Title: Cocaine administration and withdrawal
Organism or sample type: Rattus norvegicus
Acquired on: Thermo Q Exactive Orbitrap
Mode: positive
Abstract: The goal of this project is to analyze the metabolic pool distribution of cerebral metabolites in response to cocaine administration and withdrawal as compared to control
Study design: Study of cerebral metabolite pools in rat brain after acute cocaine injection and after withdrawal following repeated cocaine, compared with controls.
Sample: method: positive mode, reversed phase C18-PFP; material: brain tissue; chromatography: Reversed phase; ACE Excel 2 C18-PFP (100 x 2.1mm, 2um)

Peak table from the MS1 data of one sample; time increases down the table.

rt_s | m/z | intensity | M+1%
37 | 512.9 | 5.3e4 | -
37 | 452.0 | 5.3e4 | -
37 | 902.5 | 5.0e4 | 60
37 | 640.0 | 4.9e4 | -
37 | 200.2 | 4.9e4 | -
37 | 368.0 | 4.8e4 | -
37 | 929.4 | 4.7e4 | 81
37 | 691.7 | 4.7e4 | -
37 | 881.9 | 4.6e4 | -
37 | 601.1 | 4.6e4 | -
37 | 510.2 | 4.5e4 | -
37 | 542.8 | 4.5e4 | -
37 | 605.7 | 4.3e4 | -
37 | 833.9 | 4.2e4 | -
37 | 530.5 | 4.2e4 | -
37 | 610.8 | 4.2e4 | -
37 | 830.9 | 4.2e4 | -
37 | 702.6 | 4.1e4 | -
37 | 384.0 | 4.0e4 | -
37 | 756.7 | 4.0e4 | -
37 | 651.4 | 4.0e4 | -
37 | 553.8 | 3.9e4 | -
37 | 944.3 | 3.8e4 | -
37 | 861.0 | 3.8e4 | -
37 | 968.6 | 3.6e4 | -
37 | 621.7 | 3.5e4 | -
37 | 800.6 | 3.5e4 | -
37 | 996.0 | 3.5e4 | -
37 | 709.6 | 3.4e4 | -
37 | 568.0 | 3.3e4 | -
37 | 954.9 | 3.3e4 | -
37 | 809.1 | 3.2e4 | -
37 | 687.7 | 3.1e4 | -
37 | 871.1 | 3.0e4 | -
37 | 752.1 | 3.0e4 | -
37 | 743.2 | 3.0e4 | -
37 | 813.5 | 2.9e4 | -
37 | 428.7 | 2.8e4 | -
37 | 622.7 | 2.8e4 | -
37 | 280.8 | 1.0e5 | -
37 | 775.6 | 8.0e4 | 44
37 | 84.2 | 7.8e4 | -
37 | 814.5 | 6.8e4 | -
37 | 804.9 | 6.7e4 | -
37 | 766.6 | 6.3e4 | 56
37 | 628.9 | 6.0e4 | 45
37 | 837.4 | 6.0e4 | -
37 | 842.5 | 5.8e4 | 58
37 | 936.6 | 5.7e4 | -
37 | 761.9 | 5.7e4 | 65
37 | 945.3 | 5.6e4 | -
37 | 801.9 | 5.6e4 | -
37 | 909.2 | 5.6e4 | -
37 | 951.5 | 5.6e4 | 54
37 | 817.3 | 5.6e4 | 50
37 | 846.4 | 5.5e4 | 46
37 | 955.9 | 5.5e4 | -
37 | 824.9 | 5.5e4 | -
37 | 100.1 | 5.5e4 | -
37 | 697.5 | 5.3e4 | -
37 | 966.5 | 5.3e4 | -
37 | 918.4 | 5.3e4 | 91
37 | 300.0 | 5.2e4 | -
37 | 136.3 | 5.2e4 | -
37 | 827.2 | 5.1e4 | -
37 | 722.8 | 5.1e4 | 70
37 | 885.8 | 5.1e4 | 65
37 | 927.7 | 5.1e4 | 80
37 | 668.7 | 5.0e4 | -
37 | 642.8 | 5.0e4 | -
37 | 657.0 | 5.0e4 | -
37 | 754.4 | 4.9e4 | -
37 | 991.8 | 4.9e4 | -
37 | 546.1 | 4.8e4 | -
37 | 868.6 | 4.8e4 | 64
37 | 897.9 | 4.8e4 | -
37 | 667.7 | 4.7e4 | -
37 | 911.2 | 4.7e4 | -
37 | 728.7 | 4.7e4 | -
37 | 978.5 | 4.7e4 | -
37 | 725.8 | 4.7e4 | -
37 | 980.7 | 4.6e4 | 89
37 | 912.8 | 4.6e4 | -
37 | 764.9 | 4.5e4 | -
37 | 897.0 | 4.5e4 | -
37 | 863.6 | 4.4e4 | 52
37 | 705.7 | 4.4e4 | -
37 | 777.7 | 4.4e4 | -
37 | 613.7 | 4.4e4 | -
37 | 900.6 | 4.4e4 | 86
37 | 758.7 | 4.3e4 | 70
37 | 730.0 | 4.3e4 | -
37 | 597.7 | 4.3e4 | -
37 | 938.0 | 4.2e4 | 72
37 | 701.0 | 4.2e4 | -
37 | 986.4 | 4.1e4 | -
37 | 933.6 | 4.1e4 | -
37 | 703.6 | 4.1e4 | 71
37 | 926.6 | 4.0e4 | -
37 | 518.8 | 4.0e4 | -
37 | 625.6 | 4.0e4 | -
37 | 539.9 | 4.0e4 | -
37 | 755.3 | 4.0e4 | -
37 | 877.8 | 4.0e4 | 85
37 | 647.7 | 4.0e4 | -
37 | 903.9 | 4.0e4 | -
37 | 856.0 | 3.9e4 | -
37 | 686.0 | 3.9e4 | -
37 | 616.6 | 3.9e4 | -
37 | 907.3 | 3.9e4 | 73
37 | 836.3 | 3.8e4 | -
37 | 583.4 | 3.8e4 | -
37 | 970.0 | 3.8e4 | -
37 | 710.7 | 3.8e4 | -
37 | 673.4 | 3.8e4 | -
37 | 970.9 | 3.8e4 | -
37 | 523.8 | 3.7e4 | -
37 | 957.9 | 3.6e4 | -
37 | 795.3 | 3.6e4 | -
37 | 792.5 | 3.6e4 | 66
37 | 998.8 | 3.6e4 | -
37 | 525.3 | 3.6e4 | -
37 | 713.0 | 3.6e4 | -
37 | 522.7 | 3.5e4 | -
37 | 853.4 | 3.5e4 | -
37 | 656.0 | 3.5e4 | -
37 | 855.2 | 3.4e4 | -
37 | 876.5 | 3.4e4 | -
37 | 559.8 | 3.4e4 | -
37 | 976.3 | 3.4e4 | 74
37 | 582.0 | 3.4e4 | -
37 | 867.7 | 3.4e4 | -
37 | 507.9 | 3.3e4 | -
37 | 498.5 | 3.3e4 | -
37 | 806.6 | 3.2e4 | -
37 | 650.6 | 3.2e4 | -
37 | 719.9 | 3.2e4 | -
37 | 642.0 | 3.2e4 | -
37 | 687.0 | 3.1e4 | -
37 | 760.2 | 3.1e4 | -
37 | 576.7 | 3.1e4 | -
37 | 514.1 | 3.1e4 | -
37 | 592.9 | 3.1e4 | -
37 | 977.3 | 3.1e4 | -
37 | 793.1 | 3.1e4 | -
37 | 538.8 | 3.1e4 | -
37 | 607.6 | 3.1e4 | -
37 | 602.3 | 3.0e4 | -
37 | 464.9 | 3.0e4 | -
37 | 724.9 | 2.9e4 | -
37 | 516.9 | 2.9e4 | -
37 | 916.2 | 2.9e4 | -
37 | 570.9 | 2.9e4 | -
37 | 604.6 | 2.8e4 | -
37 | 575.0 | 2.7e4 | -
37 | 561.0 | 2.7e4 | -
37 | 721.9 | 2.7e4 | -
37 | 822.7 | 2.7e4 | -
37 | 599.8 | 2.7e4 | -
37 | 572.9 | 2.6e4 | -
38 | 349.0 | 1.2e5 | -
38 | 262.1 | 1.2e5 | -
38 | 164.1 | 1.0e5 | -
38 | 112.1 | 8.9e4 | -
38 | 246.2 | 8.8e4 | -
38 | 893.4 | 6.7e4 | 72
38 | 783.6 | 6.6e4 | -
38 | 885.1 | 6.5e4 | -
38 | 907.9 | 6.0e4 | -
38 | 857.0 | 5.8e4 | 85
38 | 780.7 | 5.8e4 | 50
38 | 503.2 | 5.8e4 | -
38 | 917.3 | 5.6e4 | -
38 | 961.5 | 5.6e4 | 74
38 | 940.1 | 5.6e4 | -
38 | 922.4 | 5.5e4 | -
38 | 787.8 | 5.4e4 | -
38 | 976.7 | 5.4e4 | 46
38 | 811.2 | 5.4e4 | -
38 | 753.4 | 5.2e4 | -
38 | 802.6 | 5.2e4 | 70
38 | 905.4 | 5.1e4 | -
38 | 959.9 | 5.1e4 | -
38 | 898.9 | 5.1e4 | 75
38 | 627.9 | 5.1e4 | -
38 | 931.7 | 5.0e4 | 81
38 | 688.9 | 4.9e4 | 71
38 | 891.0 | 4.9e4 | -
38 | 740.9 | 4.9e4 | 62
38 | 949.4 | 4.8e4 | -
38 | 810.2 | 4.7e4 | -
38 | 166.1 | 4.7e4 | -
38 | 821.2 | 4.4e4 | -
38 | 747.3 | 4.4e4 | -
38 | 989.8 | 4.3e4 | -
38 | 652.4 | 4.3e4 | -
38 | 771.9 | 4.2e4 | -
38 | 598.8 | 4.2e4 | -
38 | 844.4 | 4.2e4 | -
38 | 995.5 | 4.1e4 | 69
38 | 523.2 | 4.1e4 | -
38 | 712.5 | 4.0e4 | -
38 | 974.7 | 4.0e4 | 73
38 | 790.7 | 4.0e4 | -
38 | 301.9 | 3.9e4 | -
38 | 836.8 | 3.9e4 | -
38 | 623.2 | 3.8e4 | -
38 | 889.0 | 3.8e4 | -
38 | 777.4 | 3.8e4 | -
38 | 738.5 | 3.7e4 | -
38 | 706.5 | 3.7e4 | -
38 | 679.8 | 3.6e4 | -
38 | 331.0 | 3.5e4 | -
38 | 991.1 | 3.4e4 | -
38 | 633.8 | 3.4e4 | -
38 | 702.0 | 3.4e4 | -
38 | 582.9 | 3.4e4 | -
38 | 690.8 | 3.4e4 | -
38 | 878.4 | 3.4e4 | -
38 | 590.8 | 3.3e4 | -
38 | 953.6 | 3.3e4 | -
38 | 515.1 | 3.0e4 | -
38 | 696.4 | 3.0e4 | -
38 | 964.8 | 3.0e4 | -
38 | 670.2 | 2.9e4 | -
38 | 994.7 | 2.9e4 | -
38 | 666.8 | 2.8e4 | -
38 | 665.9 | 2.6e4 | -
38 | 318.2 | 9.7e4 | -
38 | 816.3 | 6.0e4 | -
38 | 201.1 | 5.1e4 | -
38 | 999.7 | 4.3e4 | -
38 | 890.5 | 4.0e4 | -
38 | 832.8 | 3.9e4 | -
38 | 973.8 | 3.5e4 | -
38 | 845.1 | 3.1e4 | -
38 | 770.9 | 3.0e4 | -
38 | 779.8 | 2.8e4 | -
38 | 820.0 | 2.6e4 | -
39 | 222.1 | 1.1e5 | -
39 | 165.0 | 4.4e4 | -
39 | 653.7 | 3.3e4 | -
39 | 866.9 | 3.1e4 | -
39 | 340.8 | 9.9e4 | -
39 | 245.0 | 7.0e4 | -
39 | 126.2 | 6.3e4 | -
39 | 313.7 | 4.1e4 | -
39 | 734.3 | 3.9e4 | -
39 | 555.8 | 3.9e4 | -
39 | 993.1 | 3.6e4 | -
39 | 879.9 | 3.3e4 | -
39 | 438.7 | 3.2e4 | -
39 | 731.4 | 2.8e4 | -
39 | 108.0 | 9.6e4 | -
39 | 238.1 | 7.6e4 | -
39 | 362.8 | 5.0e4 | -
39 | 312.8 | 4.9e4 | -
39 | 263.2 | 2.9e4 | -
40 | 273.0 | 7.7e4 | 12
40 | 305.9 | 7.3e4 | -
40 | 208.9 | 1.1e5 | 20
40 | 130.2 | 5.2e4 | -
40 | 237.0 | 2.8e4 | -
40 | 265.2 | 1.1e5 | -
40 | 174.2 | 8.7e4 | -
40 | 245.4 | 3.3e4 | -
41 | 332.0 | 7.9e4 | -
41 | 319.9 | 7.3e4 | -
41 | 356.0 | 6.6e4 | -
41 | 378.1 | 5.1e4 | 24
41 | 367.0 | 4.4e4 | -
41 | 333.0 | 4.4e4 | -
41 | 482.0 | 4.2e4 | -
41 | 241.0 | 1.1e5 | 20
41 | 374.9 | 8.7e4 | -
41 | 183.2 | 6.9e4 | -
41 | 339.1 | 6.4e4 | 17
41 | 202.0 | 6.2e4 | -
41 | 260.2 | 5.4e4 | -
41 | 343.8 | 5.1e4 | -
41 | 247.2 | 5.1e4 | -
41 | 374.0 | 4.8e4 | -
41 | 302.0 | 4.7e4 | -
41 | 354.9 | 3.3e4 | -
41 | 305.3 | 2.9e4 | -
41 | 337.9 | 2.8e4 | -
42 | 376.7 | 8.7e4 | -
42 | 352.9 | 8.6e4 | -
42 | 187.2 | 7.8e4 | -
42 | 159.1 | 6.9e4 | 16
42 | 471.8 | 5.8e4 | -
42 | 261.1 | 5.7e4 | -
42 | 432.3 | 4.8e4 | 35
42 | 268.1 | 4.6e4 | -
42 | 233.1 | 4.0e4 | -
42 | 361.0 | 3.9e4 | -
42 | 345.0 | 3.9e4 | -
42 | 197.1 | 9.1e4 | -
42 | 529.6 | 6.8e4 | 39
42 | 152.3 | 6.2e4 | -
42 | 376.3 | 6.1e4 | -
42 | 196.3 | 5.4e4 | -
42 | 537.9 | 5.0e4 | -
42 | 774.7 | 4.3e4 | 16
42 | 539.7 | 3.1e4 | 28
42 | 131.1 | 1.1e5 | -
42 | 181.0 | 1.0e5 | -
42 | 880.6 | 9.1e4 | 43
42 | 529.1 | 7.7e4 | -
42 | 612.5 | 5.0e4 | 19
42 | 490.0 | 4.7e4 | 33
42 | 489.2 | 3.5e4 | -
42 | 221.4 | 3.4e4 | -
42 | 304.3 | 3.2e4 | -
43 | 282.9 | 7.3e4 | -
43 | 522.7 | 6.9e4 | -
43 | 796.8 | 5.5e4 | 63
43 | 514.3 | 3.6e4 | -
43 | 627.7 | 3.6e4 | -
43 | 403.0 | 3.1e4 | -
43 | 228.2 | 3.0e4 | -
43 | 782.0 | 1.2e5 | -
43 | 538.7 | 6.8e4 | -
43 | 342.1 | 6.3e4 | -
43 | 446.0 | 6.0e4 | 30
43 | 515.9 | 5.7e4 | 42
43 | 195.0 | 5.6e4 | -
43 | 182.0 | 5.3e4 | -
43 | 954.5 | 4.8e4 | -
43 | 666.8 | 4.4e4 | 39
43 | 787.6 | 4.2e4 | 35
43 | 455.0 | 3.9e4 | -
43 | 139.2 | 3.4e4 | -
43 | 434.9 | 3.2e4 | 18
43 | 422.8 | 3.0e4 | -
44 | 787.2 | 3.8e4 | 38
44 | 796.0 | 3.3e4 | -
44 | 800.3 | 2.7e4 | -
44 | 457.0 | 2.7e4 | -
44 | 176.0 | 8.9e4 | -
44 | 328.2 | 5.5e4 | -
44 | 207.2 | 9.5e4 | -
44 | 230.3 | 7.8e4 | -
44 | 177.0 | 6.3e4 | -
44 | 337.1 | 5.8e4 | -
44 | 799.6 | 4.8e4 | -
44 | 213.1 | 4.2e4 | -
44 | 239.2 | 2.9e4 | -
45 | 213.9 | 8.9e4 | -
45 | 288.0 | 8.6e4 | 20
45 | 700.9 | 4.6e4 | -
45 | 302.9 | 3.4e4 | -
45 | 219.1 | 3.4e4 | -
45 | 944.7 | 7.5e4 | 44
45 | 238.1 | 5.7e4 | -
45 | 846.8 | 4.5e4 | 51
45 | 620.0 | 4.2e4 | -
46 | 190.1 | 1.1e5 | -
46 | 676.9 | 1.0e5 | -
46 | 235.2 | 5.1e4 | -
46 | 944.4 | 4.6e4 | 72
46 | 266.1 | 4.4e4 | -
46 | 113.1 | 2.9e4 | -
47 | 189.1 | 4.3e4 | -
47 | 472.1 | 3.3e4 | -
47 | 155.1 | 2.8e4 | -
47 | 596.8 | 2.6e4 | 53
47 | 606.6 | 1.1e5 | 23
47 | 525.7 | 8.3e4 | 22
47 | 124.3 | 7.5e4 | -
47 | 426.9 | 7.3e4 | 28
47 | 369.7 | 3.5e4 | -
47 | 775.5 | 7.5e4 | 21
47 | 856.5 | 7.4e4 | 38
47 | 525.0 | 3.4e4 | -
47 | 677.9 | 3.1e4 | -
48 | 115.2 | 5.1e4 | -
48 | 171.1 | 9.8e4 | -
48 | 758.0 | 6.3e4 | -
48 | 503.7 | 6.3e4 | -
48 | 101.2 | 3.5e4 | -
49 | 486.1 | 1.1e5 | -
49 | 203.1 | 7.8e4 | -
49 | 678.9 | 5.0e4 | 27
49 | 311.2 | 3.0e4 | -
49 | 276.2 | 2.8e4 | -
49 | 619.5 | 2.7e4 | 27
49 | 168.2 | 1.1e5 | -
49 | 577.5 | 3.2e4 | -
50 | 306.1 | 8.3e4 | 11
51 | 123.1 | 7.8e4 | -
51 | 212.2 | 5.7e4 | -
52 | 196.0 | 2.8e4 | -
52 | 321.9 | 6.3e4 | 21
52 | 103.2 | 6.0e4 | -
52 | 184.4 | 4.2e4 | -
52 | 129.2 | 1.1e5 | -
52 | 130.2 | 7.4e4 | -
52 | 413.7 | 3.9e4 | 33
53 | 351.2 | 4.2e4 | 24
